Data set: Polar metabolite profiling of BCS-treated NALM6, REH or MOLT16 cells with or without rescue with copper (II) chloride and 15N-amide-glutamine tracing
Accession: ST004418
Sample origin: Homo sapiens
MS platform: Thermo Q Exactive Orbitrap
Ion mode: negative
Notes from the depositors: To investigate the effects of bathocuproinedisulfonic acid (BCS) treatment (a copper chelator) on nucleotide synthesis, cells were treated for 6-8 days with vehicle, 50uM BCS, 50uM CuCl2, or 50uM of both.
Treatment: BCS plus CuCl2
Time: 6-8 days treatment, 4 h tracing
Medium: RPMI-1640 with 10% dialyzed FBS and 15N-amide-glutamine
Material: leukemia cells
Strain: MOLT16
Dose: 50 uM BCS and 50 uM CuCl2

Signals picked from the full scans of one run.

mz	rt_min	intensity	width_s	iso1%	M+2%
167.990	7.30	1.7e5	6	-	-
375.038	7.30	1.7e5	5	-	-
377.073	7.30	1.6e5	9	-	-
582.979	7.30	1.6e5	6	-	-
465.071	7.30	1.6e5	6	-	-
144.032	7.30	1.5e5	26	-	-
200.058	7.30	1.5e5	12	-	-
289.038	7.30	1.5e5	7	-	-
361.023	7.32	1.2e6	4	-	-
409.044	7.32	1.0e6	6	19	-
360.027	7.32	3.1e5	3	-	-
353.037	7.32	3.0e5	9	-	-
161.011	7.33	1.7e6	10	-	-
113.998	7.33	3.1e5	10	-	-
170.011	7.33	1.7e5	13	-	-
103.004	7.35	5.6e5	19	-	-
131.000	7.35	3.1e5	13	-	-
303.975	7.38	8.1e5	3	-	-
201.053	7.38	6.9e5	25	-	-
187.099	7.38	4.3e5	15	-	-
260.988	7.38	3.4e5	3	-	-
308.991	7.38	2.9e5	3	-	-
315.017	7.38	2.9e5	4	-	-
426.071	7.38	2.6e5	7	-	-
182.996	7.38	2.3e5	12	-	-
185.970	7.38	2.3e5	6	-	-
395.179	7.38	2.2e5	13	-	-
245.982	7.38	2.2e5	3	-	-
286.920	7.38	2.2e5	4	-	-
177.032	7.38	2.0e5	35	-	-
245.079	7.38	1.9e5	13	-	-
257.874	7.38	1.8e5	3	-	-
306.967	7.38	1.8e5	6	-	-
244.974	7.38	1.6e5	3	-	-
123.022	7.38	1.6e5	9	-	-
109.042	7.40	1.1e6	19	-	-
91.030	7.40	6.7e5	6	-	-
92.026	7.40	5.1e5	6	-	-
136.053	7.40	3.5e5	18	-	-
124.053	7.40	3.3e5	9	-	-
97.041	7.40	3.3e5	25	-	-
82.041	7.40	3.2e5	10	-	-
134.038	7.40	2.7e5	12	-	-
118.043	7.40	2.7e5	7	-	-
183.001	7.40	2.2e5	16	-	-
95.025	7.40	2.0e5	28	-	-
409.044	7.43	1.3e6	7	-	-
273.977	7.43	1.2e6	3	13	-
275.980	7.43	1.2e6	6	-	-
196.980	7.43	7.1e5	6	-	-
121.001	7.43	6.7e5	12	-	-
791.942	7.43	6.3e5	6	-	-
123.017	7.43	6.3e5	48	-	-
272.003	7.43	6.0e5	3	-	-
172.959	7.43	5.9e5	7	-	-
405.029	7.43	5.5e5	9	-	-
232.974	7.43	5.3e5	3	-	-
164.990	7.43	5.0e5	19	-	-
148.053	7.43	4.7e5	9	-	-
245.972	7.43	4.3e5	6	-	-
261.982	7.43	4.2e5	6	-	-
120.058	7.43	4.1e5	10	-	-
233.982	7.43	3.8e5	3	-	-
408.048	7.43	3.7e5	7	-	-
395.173	7.43	3.7e5	3	-	-
227.006	7.43	3.6e5	4	-	-
277.944	7.43	3.3e5	4	-	-
124.996	7.43	3.3e5	6	-	-
131.038	7.43	3.2e5	6	-	-
145.054	7.43	3.2e5	9	-	-
242.982	7.43	2.9e5	3	-	-
408.060	7.43	2.8e5	6	-	-
427.055	7.43	2.7e5	4	-	-
150.069	7.43	2.5e5	10	-	-
161.037	7.43	2.5e5	7	-	-
146.048	7.43	2.5e5	9	-	-
379.007	7.43	2.4e5	3	-	-
608.976	7.43	2.4e5	15	-	-
296.476	7.43	2.4e5	12	-	-
171.069	7.43	2.3e5	9	-	-
230.983	7.43	2.2e5	4	-	-
133.054	7.43	2.0e5	18	-	-
394.751	7.43	2.0e5	4	-	-
217.022	7.43	1.8e5	7	-	-
171.989	7.43	1.8e5	9	-	-
157.053	7.43	1.8e5	9	-	-
304.979	7.43	1.7e5	4	-	-
119.027	7.43	1.7e5	7	-	-
226.019	7.43	1.7e5	4	-	-
112.042	7.43	1.6e5	6	-	-
152.987	7.43	1.6e5	7	-	-
135.988	7.43	1.5e5	9	-	-
395.957	7.44	1.9e5	6	-	-
99.009	7.45	2.3e6	10	-	-
85.030	7.45	2.3e6	12	-	-
289.030	7.45	1.7e6	9	22	5
322.004	7.45	1.2e6	9	18	3
126.907	7.45	1.1e6	7	-	-
275.998	7.45	9.3e5	7	-	-
278.013	7.45	8.1e5	9	16	-
